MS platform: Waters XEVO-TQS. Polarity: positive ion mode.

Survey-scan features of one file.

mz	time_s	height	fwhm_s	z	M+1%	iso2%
268.050	120	1.5e7	82	-	-	-
757.291	120	1.4e7	35	-	-	-
687.395	120	1.4e7	19	-	-	-
761.579	120	1.4e7	32	-	-	-
762.091	120	1.4e7	32	-	-	-
761.643	120	1.3e7	35	-	-	-
762.027	120	1.3e7	35	-	-	-
835.186	120	1.3e7	38	-	-	-
402.035	120	1.3e7	57	-	-	-
835.250	120	1.2e7	44	-	-	-
760.619	123	2.7e7	51	-	-	-
239.882	123	2.0e7	161	-	-	-
761.259	123	2.0e7	66	-	-	-
686.691	123	1.9e7	73	-	-	-
834.674	123	1.7e7	28	-	-	-
834.994	123	1.7e7	25	-	-	-
834.802	123	1.7e7	73	-	-	-
239.818	123	1.6e7	158	-	-	-
761.963	123	1.5e7	35	-	-	-
761.707	123	1.5e7	44	-	-	-
835.058	123	1.4e7	41	-	-	-
761.899	123	1.4e7	41	-	-	-
267.922	123	1.2e7	57	-	-	-
835.378	123	1.2e7	35	-	-	-
835.314	123	1.1e7	47	-	-	-
611.545	123	1.1e7	28	-	-	-
536.205	123	1.1e7	25	-	-	-
761.195	127	2.3e7	54	-	-	-
761.323	127	1.9e7	57	-	-	-
536.141	127	1.4e7	25	-	-	-
326.241	127	1.3e7	60	-	-	-
687.331	127	1.2e7	35	-	-	-
267.858	127	1.2e7	28	-	-	-
762.155	127	1.2e7	32	-	-	-
362.730	130	2.0e7	161	-	-	-
210.112	130	1.9e7	13	-	-	-
240.522	130	1.8e7	161	-	-	-
209.984	130	1.7e7	13	-	-	-
240.586	130	1.1e7	25	-	-	-
210.048	133	1.7e7	13	-	-	-
210.176	133	1.4e7	13	-	-	-
210.240	133	1.3e7	13	-	-	-
239.754	133	1.2e7	41	-	-	-
210.304	133	1.0e7	13	-	-	-
834.546	146	2.1e7	73	-	-	-
268.306	146	1.3e7	70	-	-	-
835.122	149	1.5e7	38	-	-	-
326.305	149	1.5e7	146	-	-	-
326.498	149	1.4e7	95	-	-	-
460.223	152	1.7e7	98	-	-	-
516.682	152	1.3e7	47	-	-	-
516.746	152	1.2e7	41	-	-	-
488.069	152	1.1e7	22	-	-	-
542.542	155	1.4e7	89	-	-	-
326.561	155	1.3e7	60	-	-	-
348.967	155	1.2e7	28	-	-	-
570.643	155	1.1e7	41	-	-	-
402.419	158	1.3e7	66	-	-	-
542.606	158	1.2e7	54	-	-	-
487.941	161	1.2e7	47	-	-	-
402.291	165	1.5e7	111	-	-	-
487.877	165	1.4e7	123	-	-	-
349.223	165	1.3e7	25	-	-	-
371.180	165	1.0e7	22	-	-	-
402.483	168	1.1e7	44	-	-	-
349.287	171	1.1e7	22	-	-	-
460.672	171	1.1e7	16	-	-	-
570.067	174	1.2e7	76	-	-	-
268.626	174	1.2e7	22	-	-	-
570.323	177	1.5e7	127	-	-	-
268.498	177	1.4e7	70	-	-	-
570.387	177	1.3e7	152	-	-	-
570.003	177	1.2e7	32	-	-	-
269.010	177	1.1e7	16	-	-	-
180.983	180	2.1e7	41	-	-	-
180.791	180	2.1e7	38	-	-	-
180.855	180	2.1e7	35	-	-	-
140.329	180	2.0e7	47	-	-	-
181.047	180	2.0e7	47	-	-	-
180.599	180	1.8e7	32	-	-	-
180.727	180	1.7e7	28	-	-	-
181.239	180	1.7e7	41	-	-	-
262.992	180	1.6e7	22	-	-	-
180.663	180	1.6e7	28	-	-	-
268.562	180	1.5e7	35	-	-	-
349.159	180	1.2e7	41	-	-	-
181.175	184	2.3e7	41	-	-	-
180.919	184	2.1e7	35	-	-	-
262.928	184	1.5e7	22	-	-	-
262.800	184	1.5e7	19	-	-	-
349.095	184	1.3e7	38	-	-	-
181.303	184	1.2e7	28	-	-	-
779.181	184	1.1e7	13	-	-	-
780.909	184	1.1e7	13	-	-	-
415.350	184	9.9e6	28	-	-	-
139.497	187	1.9e7	38	-	-	-
778.861	187	1.5e7	16	-	-	-
778.797	187	1.4e7	16	-	-	-
334.820	187	1.3e7	32	-	-	-
778.669	187	1.3e7	13	-	-	-
779.053	187	1.3e7	13	-	-	-
778.605	190	1.4e7	13	-	-	-
542.286	196	1.8e7	130	-	-	-
761.643	196	1.6e7	22	-	-	-
326.369	196	1.5e7	123	-	-	-
402.419	196	1.3e7	60	-	-	-
834.290	199	2.8e7	35	-	-	-
831.410	199	2.7e7	25	-	-	-
834.354	199	2.5e7	25	-	-	-
760.747	199	2.5e7	35	-	-	-
761.131	199	2.5e7	28	-	-	-
610.905	199	2.4e7	22	-	-	-
834.418	199	2.4e7	25	-	-	-
686.755	199	2.3e7	32	-	-	-
834.482	199	2.2e7	25	-	-	-
834.738	199	2.2e7	76	-	-	-
834.802	199	2.2e7	22	-	-	-
687.075	199	2.1e7	25	-	-	-
611.225	199	2.0e7	32	-	-	-
834.546	199	2.0e7	22	-	-	-
686.883	199	2.0e7	41	-	-	-
686.819	199	2.0e7	57	-	-	-
761.259	199	1.9e7	22	-	-	-
611.417	199	1.9e7	22	-	-	-
687.139	199	1.9e7	28	-	-	-
687.267	199	1.7e7	19	-	-	-
761.451	199	1.7e7	16	-	-	-
835.250	199	1.6e7	19	-	-	-
542.158	199	1.6e7	85	-	-	-
402.163	199	1.5e7	117	-	-	-
570.579	199	1.5e7	123	-	-	-
460.480	199	1.4e7	120	-	-	-
762.027	199	1.4e7	19	-	-	-
387.760	199	1.3e7	111	-	-	-
570.195	199	1.3e7	111	-	-	-
683.298	199	1.3e7	19	-	-	-
402.035	199	1.2e7	47	-	-	-
609.561	202	2.9e7	28	-	-	-
609.497	202	2.8e7	32	-	-	-
610.393	202	2.8e7	22	-	-	-
610.969	202	2.6e7	22	-	-	-
610.777	202	2.6e7	28	-	-	-
686.435	202	2.6e7	32	-	-	-
611.033	202	2.5e7	22	-	-	-
610.457	202	2.5e7	25	-	-	-
610.713	202	2.5e7	25	-	-	-
610.521	202	2.4e7	22	-	-	-
610.841	202	2.4e7	25	-	-	-
611.097	202	2.3e7	44	-	-	-
610.649	202	2.3e7	22	-	-	-
611.161	202	2.3e7	25	-	-	-
686.627	202	2.3e7	28	-	-	-
686.499	202	2.3e7	41	-	-	-
610.585	202	2.3e7	25	-	-	-
686.691	202	2.2e7	22	-	-	-
611.993	202	2.2e7	28	-	-	-
612.057	202	2.2e7	22	-	-	-
609.433	202	2.1e7	25	-	-	-
612.121	202	2.1e7	22	-	-	-
611.865	202	2.1e7	25	-	-	-
611.737	202	2.1e7	22	-	-	-
611.929	202	2.1e7	28	-	-	-
686.563	202	2.0e7	25	-	-	-
686.947	202	2.0e7	47	-	-	-
611.481	202	2.0e7	25	-	-	-
611.673	202	2.0e7	22	-	-	-
612.185	202	2.0e7	22	-	-	-
835.058	202	1.9e7	19	-	-	-
687.011	202	1.9e7	108	-	-	-
387.824	202	1.9e7	161	-	-	-
388.592	202	1.8e7	161	-	-	-
611.609	202	1.7e7	22	-	-	-
611.545	202	1.7e7	25	-	-	-
612.249	202	1.7e7	22	-	-	-
535.565	202	1.6e7	22	-	-	-
542.414	202	1.6e7	127	-	-	-
536.013	202	1.6e7	19	-	-	-
402.099	202	1.5e7	95	-	-	-
687.331	202	1.5e7	19	-	-	-
609.369	202	1.4e7	22	-	-	-
326.433	202	1.4e7	95	-	-	-
612.377	202	1.4e7	22	-	-	-
542.030	202	1.4e7	85	-	-	-
761.771	202	1.3e7	19	-	-	-
762.155	202	1.3e7	16	-	-	-
570.515	202	1.3e7	66	-	-	-
570.643	202	1.2e7	60	-	-	-
541.966	202	1.2e7	79	-	-	-
687.459	202	1.2e7	16	-	-	-
683.362	206	2.4e7	25	-	-	-
611.289	206	2.1e7	22	-	-	-
611.353	206	2.0e7	25	-	-	-
761.323	206	1.7e7	19	-	-	-
687.203	206	1.7e7	28	-	-	-
761.387	206	1.6e7	19	-	-	-
401.971	206	1.2e7	32	-	-	-
570.707	206	1.1e7	28	-	-	-
542.478	209	1.6e7	92	-	-	-
542.606	212	1.3e7	32	-	-	-
349.223	212	1.1e7	32	-	-	-
